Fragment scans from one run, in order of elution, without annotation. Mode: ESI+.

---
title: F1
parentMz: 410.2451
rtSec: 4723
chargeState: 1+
peak_list:
  224.201: 100
  187.050: 85
  410.244: 50
  382.249: 7
  393.217: 4

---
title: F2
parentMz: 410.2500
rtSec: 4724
peak_list:
  224.201: 100
  187.050: 82
  382.249: 7
  393.217: 4
  378.217: 3

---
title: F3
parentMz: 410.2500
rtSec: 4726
peak_list:
  224.201: 100
  187.050: 83
  378.217: 14
  382.249: 7
  393.217: 5

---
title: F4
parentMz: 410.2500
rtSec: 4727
peak_list:
  378.217: 100
  224.201: 58
  187.050: 48
  382.248: 7
  393.216: 4
  175.089: 3
  392.233: 2

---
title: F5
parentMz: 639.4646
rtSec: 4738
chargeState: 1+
peak_list:
  639.462: 100
  420.265: 61
  418.250: 17
  115.087: 5
  70.066: 2
  394.287: 1

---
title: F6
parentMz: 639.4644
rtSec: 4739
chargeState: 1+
peak_list:
  639.462: 100
  420.265: 77
  418.249: 17
  115.087: 5
  392.271: 2

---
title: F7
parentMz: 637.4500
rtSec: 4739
peak_list:
  637.448: 100
  115.087: 13
  418.250: 11
  70.066: 3
  622.425: 2
  605.419: 2
  420.267: 1
  377.317: 1
  230.191: 1
  369.309: 1
  392.269: 1
  406.251: 1

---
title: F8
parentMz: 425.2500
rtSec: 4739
peak_list:
  425.244: 100
  106.029: 95
  393.217: 82
  411.228: 34
  391.763: 10
  392.265: 6
  166.050: 5
  89.060: 4
  365.222: 4
  351.205: 4

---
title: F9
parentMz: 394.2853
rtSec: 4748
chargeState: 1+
peak_list:
  394.287: 100
  362.223: 14
  380.233: 13
  334.228: 6
  379.262: 3
  238.097: 3
  362.266: 1
  239.106: 1
  385.250: 1
  371.253: 1

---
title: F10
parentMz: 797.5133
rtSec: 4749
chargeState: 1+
peak_list:
  797.511: 100
  765.481: 37
  578.310: 33
  782.490: 16
  635.433: 13
  406.248: 5
  552.330: 5
  767.457: 4
  175.089: 4
  125.167: 3
  297.072: 3
  78.967: 3
  69.961: 3

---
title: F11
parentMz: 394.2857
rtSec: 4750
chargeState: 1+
peak_list:
  394.287: 100
  362.222: 13
  380.233: 13
  334.228: 5
  379.264: 3
  238.098: 2
  380.279: 1
  352.239: 1
  253.121: 1

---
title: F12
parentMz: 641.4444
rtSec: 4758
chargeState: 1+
peak_list:
  418.249: 100
  641.444: 45
  609.456: 10
  115.087: 7
  391.262: 5
  70.066: 3
  392.270: 2

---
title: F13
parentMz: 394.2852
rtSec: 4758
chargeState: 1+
peak_list:
  394.287: 100
  380.233: 22
  362.222: 19
  334.228: 7
  238.098: 2
  379.263: 2
  371.248: 1
  352.242: 1
  385.249: 1
  89.060: 1
  327.826: 1

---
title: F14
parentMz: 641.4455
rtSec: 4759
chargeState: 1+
peak_list:
  418.249: 100
  641.443: 45
  609.453: 14
  115.087: 7
  70.066: 2

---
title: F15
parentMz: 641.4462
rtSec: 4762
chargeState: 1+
peak_list:
  418.249: 100
  641.444: 44
  609.453: 21
  115.087: 16
  70.066: 5
  116.090: 3
  392.267: 3

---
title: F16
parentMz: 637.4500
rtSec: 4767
peak_list:
  637.448: 100
  581.244: 26
  525.182: 17
  337.025: 9
  393.087: 8
  418.249: 6
  469.121: 4
  57.071: 4
  147.117: 3
  391.257: 2
  622.429: 2
  605.420: 1
  239.047: 1
  342.731: 1
  83.050: 1
  341.222: 1
  115.087: 1
  445.320: 1
  66.972: 1

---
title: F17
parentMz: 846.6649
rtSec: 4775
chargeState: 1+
peak_list:
  846.661: 100
  611.466: 63
  814.630: 10
  609.452: 5
  746.653: 4
  757.557: 3
  129.970: 3
  183.974: 2

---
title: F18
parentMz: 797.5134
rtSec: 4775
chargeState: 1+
peak_list:
  797.511: 100
  765.481: 42
  782.482: 15
  635.432: 8
  767.460: 5
  588.825: 4
  563.412: 4
  180.181: 4
  103.977: 3
  88.039: 3

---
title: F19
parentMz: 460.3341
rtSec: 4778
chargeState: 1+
peak_list:
  420.314: 100
  239.118: 16
  279.149: 11
  222.221: 7
  265.134: 4
  460.331: 3

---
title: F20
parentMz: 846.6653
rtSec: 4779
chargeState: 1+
peak_list:
  846.662: 100
  611.468: 57
  814.631: 13
  610.457: 5
  470.306: 4
  281.952: 2
  361.361: 2
  552.864: 2
  176.072: 2

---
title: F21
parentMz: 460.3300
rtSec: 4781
peak_list:
  420.314: 100
  239.118: 12
  279.149: 10
  222.222: 6
  265.134: 5
  460.331: 4

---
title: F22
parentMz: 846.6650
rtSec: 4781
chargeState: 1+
peak_list:
  846.660: 100
  611.468: 61
  814.621: 10
  610.460: 4
  625.454: 3
  470.302: 3
  562.110: 3
  609.445: 3
  375.019: 3
  578.661: 3
  283.264: 3
  126.928: 2

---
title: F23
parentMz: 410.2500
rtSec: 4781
peak_list:
  410.244: 100
  382.249: 50
  392.231: 10
  378.219: 5
  300.170: 4
  350.222: 4

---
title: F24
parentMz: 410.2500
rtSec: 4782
peak_list:
  382.248: 100
  392.232: 21
  350.222: 13
  378.217: 10
  300.173: 6
  360.210: 3
  84.099: 3
  291.055: 3
  278.941: 3
  191.178: 2
  68.900: 2

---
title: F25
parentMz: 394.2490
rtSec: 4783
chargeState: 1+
peak_list:
  380.233: 100
  362.223: 88
  334.228: 33
  394.247: 19
  352.238: 6

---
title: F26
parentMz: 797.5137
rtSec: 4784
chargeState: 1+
peak_list:
  797.510: 100
  765.481: 45
  782.482: 20
  766.438: 5
  336.313: 5
  407.280: 5
  682.667: 5
  164.007: 4
  63.963: 4
  98.880: 4

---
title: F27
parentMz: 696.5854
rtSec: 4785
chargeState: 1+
peak_list:
  696.582: 100
  391.764: 17
  391.263: 13
  392.268: 7
  305.996: 2
  307.025: 1

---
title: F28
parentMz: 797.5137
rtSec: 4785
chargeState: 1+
peak_list:
  797.510: 100
  765.483: 52
  782.486: 26
  635.428: 8
  305.253: 6
  421.058: 6
  380.412: 5
  634.355: 5
  171.937: 5
  236.000: 4
  578.315: 4

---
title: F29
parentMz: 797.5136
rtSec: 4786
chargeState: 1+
peak_list:
  797.509: 100
  765.483: 49
  782.487: 17
  550.313: 5
  635.433: 4
  379.005: 3
  485.333: 3
  434.149: 3
  207.806: 3
  338.204: 3
  276.041: 3
  338.080: 3
  634.859: 3

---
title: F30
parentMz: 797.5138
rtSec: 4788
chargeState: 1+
peak_list:
  797.510: 100
  765.482: 57
  782.491: 24
  635.435: 8
  769.517: 5
  727.333: 4
  481.559: 4
  113.896: 3
  112.944: 3
  473.347: 3
  107.998: 3
  70.000: 3

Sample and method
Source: Streptomyces coelicolor
MS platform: Diones UltiMate 3000
Preparation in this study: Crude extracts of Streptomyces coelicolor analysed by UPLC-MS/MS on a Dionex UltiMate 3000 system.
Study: Streptomyces data August 2019
